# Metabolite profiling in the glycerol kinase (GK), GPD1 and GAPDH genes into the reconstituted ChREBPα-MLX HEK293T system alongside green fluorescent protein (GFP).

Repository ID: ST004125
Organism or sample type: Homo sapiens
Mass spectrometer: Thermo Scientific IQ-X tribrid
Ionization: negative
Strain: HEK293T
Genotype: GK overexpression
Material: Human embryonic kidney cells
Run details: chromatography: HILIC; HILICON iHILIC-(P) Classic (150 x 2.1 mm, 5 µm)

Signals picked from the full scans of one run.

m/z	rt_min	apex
129.019	13.14	1.3e4
102.019	13.22	7.5e4
95.980	13.22	6.1e4
126.031	13.24	5.3e4
187.120	13.27	4.4e4
96.977	13.27	3.7e4
102.020	13.30	8.1e4
116.900	13.35	1.3e4
101.061	13.38	2.0e4
134.894	13.41	2.3e4
129.019	13.41	1.3e4
99.009	13.43	1.3e4
398.824	13.46	3.3e4
272.883	13.46	1.7e4
209.893	13.46	1.3e4
134.047	13.49	1.2e5
95.980	13.49	5.9e4
171.077	13.49	1.4e4
122.025	13.62	2.4e4
102.019	13.65	7.9e4
95.980	13.65	6.2e4
96.977	13.65	3.7e4
140.996	13.65	2.7e4
180.840	13.65	2.1e4
74.994	13.65	1.7e4
250.947	13.68	1.4e4
76.970	13.73	2.1e5
101.024	13.78	1.0e5
123.045	13.78	2.2e4
116.900	13.78	1.4e4
88.040	13.81	1.9e5
74.025	13.81	1.6e5
82.030	13.89	3.2e4
126.031	13.95	5.3e4
96.977	13.95	3.5e4
176.843	13.97	3.5e4
100.040	13.97	3.0e4
172.970	14.00	2.0e4
74.025	14.03	1.7e5
91.040	14.08	2.3e4
119.976	14.11	1.4e4
178.843	14.14	2.3e4
166.054	14.16	4.2e4
127.015	14.16	3.5e4
126.031	14.19	5.3e4
306.171	14.22	1.3e4
102.019	14.24	7.1e4
95.980	14.24	6.2e4
178.840	14.27	1.3e4
126.031	14.30	5.5e4
112.999	14.32	1.6e4
134.047	14.38	1.3e5
116.899	14.38	1.3e4
98.967	14.43	1.0e5
102.019	14.49	7.9e4
124.040	14.49	3.7e4
99.009	14.49	1.3e4
134.047	14.51	1.3e5
98.967	14.51	9.8e4
130.051	14.51	3.0e4
236.861	14.51	2.8e4
77.969	14.51	1.2e4
91.022	14.54	2.4e4
96.977	14.57	3.8e4
94.030	14.57	2.0e4
116.899	14.57	1.3e4
198.905	14.60	2.1e4
154.915	14.60	1.7e4
160.949	14.62	9.1e4
220.887	14.62	4.9e4
224.165	14.62	3.5e4
120.972	14.62	2.6e4
276.853	14.62	1.9e4
342.825	14.62	1.6e4
89.027	14.65	5.7e4
72.970	14.65	5.5e4
260.879	14.65	2.6e4
94.984	14.65	2.2e4
326.851	14.68	2.2e4
366.843	14.68	2.0e4
432.815	14.70	1.5e4
89.027	14.73	5.2e4
89.028	14.73	2.7e4
134.985	14.73	1.7e4
100.988	14.76	4.7e4
122.972	14.76	3.6e4
74.962	14.76	2.5e4
101.989	14.76	2.3e4
102.990	14.76	2.0e4
200.957	14.76	1.7e4
166.964	14.76	1.2e4
129.017	14.78	3.6e4
180.926	14.84	4.2e4
162.953	14.84	2.8e4
188.931	14.84	2.3e4
124.972	14.84	2.3e4
122.963	14.84	2.0e4
182.923	14.84	1.4e4
150.962	14.84	1.3e4
246.898	14.86	3.0e4
188.949	14.86	2.0e4
212.950	14.86	1.5e4
124.963	14.86	1.4e4
216.970	14.86	1.3e4
295.405	14.89	4.1e4
873.377	14.89	2.9e4
188.929	14.89	2.2e4
376.884	14.89	1.9e4
754.416	14.89	1.8e4
352.863	14.89	1.8e4
845.223	14.89	1.7e4
732.426	14.89	1.7e4
228.949	14.89	1.7e4
246.981	14.89	1.6e4
336.891	14.89	1.5e4
188.956	14.89	1.3e4
930.688	14.91	9.6e4
877.706	14.91	6.8e4
683.439	14.91	6.5e4
526.828	14.91	5.8e4
897.702	14.91	5.4e4
802.737	14.91	5.0e4
686.276	14.91	5.0e4
864.716	14.91	4.9e4
789.403	14.91	4.8e4
908.704	14.91	3.8e4
706.779	14.91	3.6e4
772.244	14.91	3.3e4
567.829	14.91	3.2e4
673.794	14.91	3.1e4
162.952	14.91	2.8e4
860.046	14.91	2.8e4
825.226	14.91	2.7e4
895.367	14.91	2.4e4
683.773	14.91	2.4e4
362.891	14.91	2.3e4
950.684	14.91	2.1e4
122.962	14.91	2.0e4
145.983	14.91	1.7e4
648.117	14.91	1.6e4
825.059	14.91	1.4e4
268.907	14.91	1.4e4
840.755	14.91	1.2e4
376.906	14.94	2.0e5
771.742	14.94	1.8e5
314.900	14.94	1.8e5
652.788	14.94	1.6e5
791.738	14.94	1.5e5
348.387	14.94	1.4e5
96.988	14.94	1.3e5
368.383	14.94	1.3e5
758.752	14.94	1.1e5
401.369	14.94	1.0e5
453.850	14.94	9.2e4
844.720	14.94	8.5e4
754.082	14.94	6.1e4
613.297	14.94	5.7e4
719.262	14.94	5.3e4
182.988	14.94	5.1e4
505.848	14.94	5.1e4
633.294	14.94	5.0e4
666.280	14.94	4.9e4
202.952	14.94	4.9e4
732.091	14.94	4.7e4
484.850	14.94	4.6e4
739.258	14.94	4.0e4
767.413	14.94	3.7e4
560.315	14.94	3.7e4
620.812	14.94	3.6e4
838.055	14.94	3.6e4
190.955	14.94	3.5e4
696.770	14.94	3.1e4
792.241	14.94	3.0e4
580.312	14.94	2.9e4
286.890	14.94	2.9e4
718.267	14.94	2.8e4
199.955	14.94	2.7e4
698.271	14.94	2.6e4
645.289	14.94	2.5e4
355.901	14.94	2.3e4
388.887	14.94	2.1e4
789.737	14.94	2.0e4
315.898	14.94	1.9e4
441.894	14.94	1.8e4
726.776	14.94	1.7e4
392.855	14.94	1.7e4
771.249	14.94	1.7e4
356.904	14.94	1.6e4
692.780	14.94	1.5e4
812.743	14.94	1.5e4
100.217	14.94	1.5e4
661.448	14.94	1.2e4
227.948	14.96	2.0e5
171.960	14.96	2.0e5
399.884	14.96	2.0e5
164.978	14.96	1.6e5
416.899	14.96	1.6e5
237.932	14.96	1.3e5
343.896	14.96	1.2e5
482.870	14.96	1.2e5
272.921	14.96	1.1e5
147.963	14.96	1.1e5
465.855	14.96	1.1e5
480.852	14.96	8.8e4
99.006	14.96	7.8e4
211.953	14.96	6.9e4
522.863	14.96	6.8e4
588.835	14.96	4.9e4
269.958	14.96	4.7e4
489.853	14.96	4.7e4
256.927	14.96	4.4e4
408.883	14.96	4.4e4
688.763	14.96	4.1e4
81.991	14.96	4.1e4
244.963	14.96	4.0e4
449.860	14.96	3.8e4
571.819	14.96	3.1e4
229.966	14.96	3.0e4
138.999	14.96	3.0e4
794.728	14.96	2.9e4
335.398	14.96	2.9e4
213.971	14.96	2.8e4
296.919	14.96	2.8e4
302.920	14.96	2.8e4
759.406	14.96	2.8e4
106.986	14.96	2.6e4
335.930	14.96	2.6e4
737.415	14.96	2.4e4
808.059	14.96	2.3e4
196.955	14.96	2.3e4
252.943	14.96	2.2e4
628.827	14.96	2.2e4
555.824	14.96	2.2e4
767.747	14.96	2.1e4
305.919	14.96	2.1e4
319.935	14.96	2.0e4
383.889	14.96	2.0e4
124.001	14.96	2.0e4
843.380	14.96	1.9e4
375.922	14.96	1.9e4
600.815	14.96	1.9e4
751.253	14.96	1.9e4
468.855	14.96	1.8e4
358.907	14.96	1.7e4
83.724	14.96	1.6e4
165.973	14.96	1.6e4
203.986	14.96	1.6e4
134.973	14.96	1.4e4
90.991	14.96	1.4e4
354.892	14.96	1.4e4
83.725	14.96	1.4e4
878.207	14.96	1.3e4
73.726	14.96	1.3e4
673.765	14.99	1.9e5
640.779	14.99	1.7e5
693.761	14.99	1.5e5
726.747	14.99	1.4e5
206.950	14.99	1.3e5
746.743	14.99	1.2e5
779.729	14.99	1.0e5
799.725	14.99	8.4e4
832.711	14.99	7.5e4
852.707	14.99	6.5e4
312.914	14.99	5.5e4
885.693	14.99	4.1e4
905.689	14.99	3.4e4
724.085	14.99	2.9e4
830.050	14.99	2.9e4
946.662	14.99	2.7e4
727.249	14.99	2.3e4
865.371	14.99	2.3e4
780.231	14.99	2.3e4
318.915	14.99	2.3e4
938.676	14.99	1.7e4
747.245	14.99	1.7e4
131.968	14.99	1.6e4
286.925	14.99	1.4e4
840.698	15.01	1.9e5
620.783	15.01	1.9e5
567.801	15.01	1.4e5
587.797	15.01	1.3e5
774.726	15.01	4.0e4
621.285	15.01	3.0e4
860.694	15.01	3.0e4
534.815	15.01	2.9e4
641.281	15.01	2.7e4
880.690	15.01	2.6e4
694.263	15.01	2.6e4
674.267	15.01	2.5e4
714.765	15.01	2.3e4
661.784	15.01	2.2e4
694.088	15.01	2.2e4
568.302	15.01	2.0e4
628.797	15.01	1.7e4
800.228	15.01	1.5e4
681.752	15.04	1.5e5
648.766	15.04	1.2e5
701.748	15.04	1.1e5
595.784	15.04	1.1e5
575.788	15.04	9.6e4
754.730	15.04	8.3e4
668.762	15.04	7.6e4
461.837	15.04	7.6e4
762.717	15.04	7.2e4
787.716	15.04	6.6e4
807.712	15.04	6.1e4
409.356	15.04	6.0e4
356.374	15.04	5.2e4
376.370	15.04	4.2e4
80.012	15.04	2.8e4
604.809	15.04	2.5e4
682.253	15.04	2.2e4
868.681	15.04	2.0e4
649.268	15.04	1.6e4
342.883	15.06	1.7e5
750.708	15.06	1.6e5
636.757	15.06	1.5e5
856.672	15.06	1.4e5
689.739	15.06	1.1e5
603.771	15.06	1.1e5
656.753	15.06	1.0e5
742.721	15.06	9.7e4
709.735	15.06	8.8e4
415.857	15.06	8.7e4
469.824	15.06	8.6e4
583.775	15.06	8.1e4
432.872	15.06	7.9e4
717.722	15.06	6.8e4
481.829	15.06	6.0e4
498.844	15.06	5.7e4
803.690	15.06	5.5e4
770.704	15.06	5.1e4
795.703	15.06	4.7e4
815.699	15.06	4.6e4
500.823	15.06	3.7e4
538.837	15.06	3.6e4
790.700	15.06	3.6e4
364.361	15.06	3.3e4
521.822	15.06	2.8e4
505.826	15.06	2.7e4
876.669	15.06	2.4e4
858.671	15.06	2.3e4
496.826	15.06	2.0e4
284.898	15.09	2.1e5
326.908	15.09	1.2e5
697.726	15.09	9.7e4
293.898	15.09	9.4e4
392.880	15.09	8.9e4
872.645	15.09	8.8e4
611.758	15.09	8.0e4
591.761	15.09	7.6e4
477.810	15.09	7.2e4
664.740	15.09	6.5e4
705.713	15.09	6.5e4
684.736	15.09	6.2e4
758.695	15.09	5.8e4
359.870	15.09	5.7e4
725.709	15.09	5.7e4
672.727	15.09	5.5e4
417.343	15.09	4.5e4
514.818	15.09	4.3e4
778.691	15.09	3.8e4
554.811	15.09	3.6e4
425.330	15.09	3.5e4
686.735	15.09	3.5e4
465.834	15.09	2.9e4
384.358	15.09	2.4e4
272.900	15.09	2.4e4
399.862	15.09	2.1e4
660.717	15.11	1.8e5
269.901	15.11	1.8e5
286.916	15.11	1.6e5
309.893	15.11	1.5e5
391.841	15.11	1.4e5
766.682	15.11	1.2e5
652.730	15.11	8.8e4
288.895	15.11	8.2e4
619.744	15.11	8.1e4
599.749	15.11	7.7e4
485.797	15.11	7.6e4
627.731	15.11	6.5e4
253.906	15.11	6.2e4
713.699	15.11	5.7e4
888.619	15.11	5.5e4
607.735	15.11	5.1e4
700.710	15.11	4.8e4
448.847	15.11	4.7e4
497.803	15.11	4.1e4
516.797	15.11	4.1e4
680.714	15.11	4.0e4
733.696	15.11	3.9e4
580.771	15.11	3.9e4
806.673	15.11	3.6e4
768.681	15.11	2.7e4
433.317	15.11	2.4e4
537.796	15.11	2.3e4
481.808	15.11	2.3e4
142.996	15.11	2.3e4
822.647	15.11	2.2e4
243.921	15.11	2.0e4
